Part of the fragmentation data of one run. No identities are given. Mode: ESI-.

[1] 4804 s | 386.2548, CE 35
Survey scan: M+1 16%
mz,intensity
127.963,85
170.065,40
188.097,11
257.238,67
258.248,19
342.321,36
343.344,11
356.388,96
368.276,100
369.349,33

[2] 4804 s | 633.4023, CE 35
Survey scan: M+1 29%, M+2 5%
mz,intensity
427.451,6
471.512,31
472.483,4
489.381,59
531.483,18
571.516,9
589.459,26
590.525,7
615.401,100
616.478,25

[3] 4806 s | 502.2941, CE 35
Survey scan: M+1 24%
mz,intensity
224.139,3
242.220,2
277.249,100

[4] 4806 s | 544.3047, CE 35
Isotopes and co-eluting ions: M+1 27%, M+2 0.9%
mz,intensity
266.252,3
277.321,100
284.178,3
413.356,1

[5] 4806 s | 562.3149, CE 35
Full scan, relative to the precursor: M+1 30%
mz,intensity
502.545,19
503.397,100
504.337,86

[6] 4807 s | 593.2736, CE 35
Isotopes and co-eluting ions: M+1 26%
mz,intensity
223.066,28
241.079,32
277.339,31
315.089,100
333.221,8
413.166,4
431.465,6
477.473,3
502.511,18
503.351,4

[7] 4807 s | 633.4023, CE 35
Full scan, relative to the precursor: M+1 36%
mz,intensity
316.328,7
453.413,5
471.449,35
489.445,67
531.344,12
571.490,12
589.580,37
590.703,7
615.455,100
616.502,32

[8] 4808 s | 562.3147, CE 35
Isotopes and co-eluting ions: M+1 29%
mz,intensity
502.345,8
503.398,36
504.354,100

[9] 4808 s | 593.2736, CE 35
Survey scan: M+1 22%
mz,intensity
223.043,23
241.065,54
277.298,34
315.095,100
333.003,12
413.301,4
431.276,8
476.461,3
502.320,15
503.275,4

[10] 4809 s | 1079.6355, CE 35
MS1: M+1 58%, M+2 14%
mz,intensity
623.219,29
653.482,32
746.260,47
845.597,33
868.610,21
1010.531,23
1035.948,37
1040.623,100
1061.357,84
1062.257,28

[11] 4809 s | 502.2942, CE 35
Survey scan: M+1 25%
mz,intensity
224.069,3
242.082,2
277.231,100
278.306,50

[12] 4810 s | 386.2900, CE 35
mz,intensity
127.969,25
146.053,1
170.061,12
188.100,3
257.207,19
324.315,8
342.330,10
350.366,2
356.370,100
368.312,26

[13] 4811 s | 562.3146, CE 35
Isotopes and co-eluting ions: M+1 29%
mz,intensity
502.298,7
503.522,28
504.371,100
505.355,1

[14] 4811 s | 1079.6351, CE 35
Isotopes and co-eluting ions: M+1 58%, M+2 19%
mz,intensity
447.387,25
645.477,57
681.414,42
698.260,32
869.741,36
948.630,58
974.031,22
1025.972,41
1035.847,77
1061.617,100

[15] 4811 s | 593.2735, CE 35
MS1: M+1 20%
mz,intensity
223.049,35
241.069,70
259.148,7
277.318,40
315.066,100
333.118,13
431.461,5
502.365,13
503.579,3
519.339,3

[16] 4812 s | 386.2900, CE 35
mz,intensity
127.973,12
170.054,5
188.012,1
257.249,10
299.352,3
324.331,6
342.407,5
356.349,100
368.248,18

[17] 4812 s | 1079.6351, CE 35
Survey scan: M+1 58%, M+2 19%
mz,intensity
593.239,25
738.383,31
779.267,17
992.840,26
1018.671,32
1035.630,64
1036.752,45
1062.821,100

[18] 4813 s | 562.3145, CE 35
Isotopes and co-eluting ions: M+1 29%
mz,intensity
502.360,100

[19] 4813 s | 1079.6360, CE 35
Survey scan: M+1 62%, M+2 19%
mz,intensity
543.614,62
660.715,38
970.619,88
1026.046,35
1035.913,82
1044.842,45
1048.310,81
1049.962,38
1060.995,100
1061.765,93

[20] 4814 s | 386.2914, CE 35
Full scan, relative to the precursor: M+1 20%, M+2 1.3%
mz,intensity
127.999,8
170.091,3
257.242,7
299.341,2
324.374,6
342.328,4
356.382,100
368.256,11

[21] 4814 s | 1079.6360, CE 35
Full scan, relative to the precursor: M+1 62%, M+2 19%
mz,intensity
502.509,17
562.462,18
591.195,21
682.452,22
740.543,21
821.351,47
969.360,20
1036.547,35
1058.178,29
1062.725,100

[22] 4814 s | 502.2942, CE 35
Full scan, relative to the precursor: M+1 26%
mz,intensity
224.042,3
242.028,2
277.230,100
278.306,78

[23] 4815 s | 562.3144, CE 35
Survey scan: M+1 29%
mz,intensity
502.356,100

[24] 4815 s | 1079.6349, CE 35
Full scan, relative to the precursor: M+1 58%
mz,intensity
573.296,49
787.459,50
867.625,66
947.373,32
949.782,17
1044.337,59
1048.433,31
1062.066,37
1062.669,100
1064.906,30

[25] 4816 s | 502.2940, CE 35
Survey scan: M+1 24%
mz,intensity
224.082,3
242.106,2
277.255,100
278.218,29

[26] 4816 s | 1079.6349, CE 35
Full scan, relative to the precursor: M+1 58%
mz,intensity
554.464,60
581.700,17
641.380,47
888.322,31
975.707,42
1036.554,26
1037.826,100
1050.195,23
1051.451,28
1063.097,23

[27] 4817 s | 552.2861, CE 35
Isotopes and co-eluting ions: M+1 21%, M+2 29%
mz,intensity
278.203,1
325.350,1
334.242,1
502.339,100
521.260,2
522.567,2
534.374,1

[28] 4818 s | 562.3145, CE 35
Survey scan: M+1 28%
mz,intensity
502.360,100

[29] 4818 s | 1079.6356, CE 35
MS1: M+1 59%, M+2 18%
mz,intensity
501.477,10
785.406,17
790.034,20
822.268,15
1036.538,100
1037.558,70
1050.790,13
1051.835,19
1056.878,10
1063.410,27

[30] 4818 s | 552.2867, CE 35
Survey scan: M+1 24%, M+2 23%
mz,intensity
221.750,1
254.043,5
431.394,1
490.379,1
502.420,100
508.449,2
518.089,2
521.305,2
522.351,2
533.232,2

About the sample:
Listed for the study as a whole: food metagenome, blank sample
Instrument: LTQ-FT (Thermo Fisher Scientific)
Run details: organism: food metagenome; food: Natto
Dataset: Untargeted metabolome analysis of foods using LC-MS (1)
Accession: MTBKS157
